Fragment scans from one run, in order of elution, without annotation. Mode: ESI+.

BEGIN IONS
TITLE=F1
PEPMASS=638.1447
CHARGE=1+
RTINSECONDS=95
143.0316 7
173.0421 4
192.0628 5
201.0605 9
202.0683 4
210.0736 5
213.1386 7
223.0483 4
228.0846 4
235.1206 36
257.1285 41
279.1105 100
280.1137 8
282.0612 6
320.0233 4
323.1003 13
324.1075 7
338.0335 16
389.0604 24
392.0811 31
393.0834 4
638.1453 75
END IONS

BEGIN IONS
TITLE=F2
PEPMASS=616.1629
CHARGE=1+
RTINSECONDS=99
132.0114 2
151.9835 5
163.9835 3
203.0814 100
204.0850 6
218.0660 10
257.1284 8
264.0536 7
296.0257 8
301.1182 4
367.0782 27
368.0813 3
454.1101 5
598.1524 2
END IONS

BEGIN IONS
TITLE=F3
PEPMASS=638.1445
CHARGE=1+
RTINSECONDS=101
143.0313 8
192.0630 6
201.0604 8
202.0686 6
213.1386 11
223.0476 6
224.0555 8
235.1208 36
236.1239 5
257.1284 42
279.1104 100
280.1136 10
282.0605 5
313.2531 5
313.2675 5
313.2825 6
313.2991 6
323.0999 11
338.0336 20
389.0600 21
392.0815 32
638.1449 68
END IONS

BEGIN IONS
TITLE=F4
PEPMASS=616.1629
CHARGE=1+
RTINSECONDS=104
132.0113 3
151.9834 4
163.9836 3
203.0814 100
204.0849 6
218.0659 9
257.1284 10
264.0536 8
296.0258 8
301.1178 4
352.0878 2
367.0782 32
368.0803 3
454.1103 4
598.1528 3
END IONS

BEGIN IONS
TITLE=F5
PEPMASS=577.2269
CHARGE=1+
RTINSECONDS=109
132.9695 15
158.0264 10
200.0481 20
201.0321 12
218.0588 36
229.0270 29
247.0374 16
270.0534 23
272.0330 40
300.0894 16
312.1243 33
313.1270 9
314.1161 41
315.0999 9
317.1160 9
330.1347 17
343.0945 16
360.1217 15
386.1011 100
403.1257 11
404.1109 13
427.1276 46
END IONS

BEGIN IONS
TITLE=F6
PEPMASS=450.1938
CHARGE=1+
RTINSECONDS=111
186.0877 7
193.9074 5
204.0979 6
221.1245 21
241.1314 7
246.1197 22
263.1463 41
286.7174 6
313.2637 8
341.1365 5
343.0824 5
366.1309 15
384.1431 8
391.1450 6
408.1717 12
409.1376 30
431.4763 5
433.1676 20
450.1945 100
END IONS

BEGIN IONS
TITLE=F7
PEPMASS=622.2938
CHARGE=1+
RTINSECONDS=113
186.0873 12
203.1139 4
204.0980 8
221.1246 18
245.1351 4
246.1198 27
263.1463 100
264.1497 2
313.3047 2
622.2942 4
END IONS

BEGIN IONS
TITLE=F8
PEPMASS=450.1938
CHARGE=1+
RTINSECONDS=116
186.0871 5
203.1131 4
204.0978 12
221.1245 26
221.1805 4
246.1197 27
263.1461 38
299.3338 3
379.0258 4
391.1462 4
408.1723 9
420.4754 4
433.1680 14
450.1942 100
END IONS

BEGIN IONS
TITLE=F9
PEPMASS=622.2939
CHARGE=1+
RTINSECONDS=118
144.0652 2
176.0913 3
186.0873 11
203.1133 6
204.0978 8
221.1246 21
229.0935 2
246.1197 31
263.1463 100
264.1495 5
448.1939 3
491.1991 4
622.2950 3
END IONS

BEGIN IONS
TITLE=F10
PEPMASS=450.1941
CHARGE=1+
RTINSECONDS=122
204.0979 4
221.1244 9
223.0172 3
246.1196 12
246.9188 3
263.1465 23
276.3343 4
285.1314 3
295.2671 3
313.2824 5
313.3102 4
313.3254 4
408.1732 5
433.1683 12
450.1942 100
END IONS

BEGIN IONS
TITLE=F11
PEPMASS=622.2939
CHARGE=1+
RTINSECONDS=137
186.0873 14
203.1137 5
204.0979 8
221.1245 17
245.1359 2
246.1196 30
263.1462 100
264.1514 4
491.2006 3
622.2946 4
END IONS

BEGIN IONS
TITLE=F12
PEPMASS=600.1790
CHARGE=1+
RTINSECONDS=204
120.0114 6
122.0270 7
128.0456 10
129.0294 9
132.1019 20
151.9835 25
153.9992 6
177.9992 5
180.0404 7
196.1081 5
203.0815 86
204.0851 8
229.0609 49
230.0231 16
232.0392 5
241.0311 46
342.1451 11
351.0427 11
360.1555 100
361.1591 13
426.0792 18
469.0850 6
END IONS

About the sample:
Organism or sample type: Mus musculus
Acquired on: Q Exactive
Study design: Primary mouse neuronal cultures were fractionated by C18 reversed-phase chromatography and the collected fractions analysed by untargeted LC-MS/MS.
Material: primary neuronal culture
Extract: methanol-water (1:1), C18 fractions
Method: Q Exactive, C18 reverse phase, ESI positive, data-dependent MS/MS
Study: Mice neuronal culture C18-collected fractions
Tags: Mice neuronal cultures
